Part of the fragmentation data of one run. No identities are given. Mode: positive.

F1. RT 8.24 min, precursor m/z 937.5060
Weak at m/z 123.076,217.118,408.235,506.220,591.488,641.339,701.325,835.322,854.399.
Strong at m/z 937.501.

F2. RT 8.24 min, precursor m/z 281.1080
Medium at m/z 81.067,81.073,109.101,133.065,134.095,135.124,139.007,174.062,195.109.
Strong at m/z 121.067.

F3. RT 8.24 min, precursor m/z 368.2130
Medium at m/z 85.063,103.046,151.074,179.122,236.136,327.192.
Strong at m/z 133.064,235.129,235.139,281.141.

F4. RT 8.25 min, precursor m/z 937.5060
Weak at m/z 283.131,570.270,574.218,678.007,763.170,785.027,809.685,832.256,918.411.
Strong at m/z 937.499.

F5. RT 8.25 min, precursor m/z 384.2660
Weak at m/z 121.044,149.056,149.066,152.059,269.144,289.096,289.218.
Medium at m/z 203.120,286.209.
Strong at m/z 285.198.

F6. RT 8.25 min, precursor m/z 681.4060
Weak at m/z 367.150,447.755,514.232,514.249.
Medium at m/z 513.249.
Strong at m/z 513.231.

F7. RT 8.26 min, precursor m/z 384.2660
Weak at m/z 141.899,161.137,172.077,175.144,190.049,203.124,222.092,343.135,356.113.
Strong at m/z 285.200.

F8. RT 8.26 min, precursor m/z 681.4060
Weak at m/z 337.102.
Medium at m/z 514.238.
Strong at m/z 513.238.

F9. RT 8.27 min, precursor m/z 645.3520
Medium at m/z 149.032,377.198,401.189,464.160,484.294,559.187,581.289.
Strong at m/z 140.075,339.238,544.669.

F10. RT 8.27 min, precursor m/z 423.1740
Strong at m/z 99.083,123.122,163.080,295.170,327.247,341.151,379.180,383.200,388.245,405.224.

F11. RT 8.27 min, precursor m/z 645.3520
Medium at m/z 265.114,343.135,494.933.
Strong at m/z 220.216,335.154,383.223,527.118,546.349,565.148,604.944.

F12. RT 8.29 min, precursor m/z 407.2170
Medium at m/z 317.217,319.224,327.163,389.249.
Strong at m/z 156.009,164.073,251.134,362.232,367.149,367.164.

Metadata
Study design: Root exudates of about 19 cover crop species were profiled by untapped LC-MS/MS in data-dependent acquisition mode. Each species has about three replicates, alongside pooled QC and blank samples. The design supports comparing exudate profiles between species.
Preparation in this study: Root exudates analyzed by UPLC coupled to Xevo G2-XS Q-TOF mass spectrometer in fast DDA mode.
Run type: pooled QC
Title: CoverCrop RootExudates LCMS/MS DDA
MassIVE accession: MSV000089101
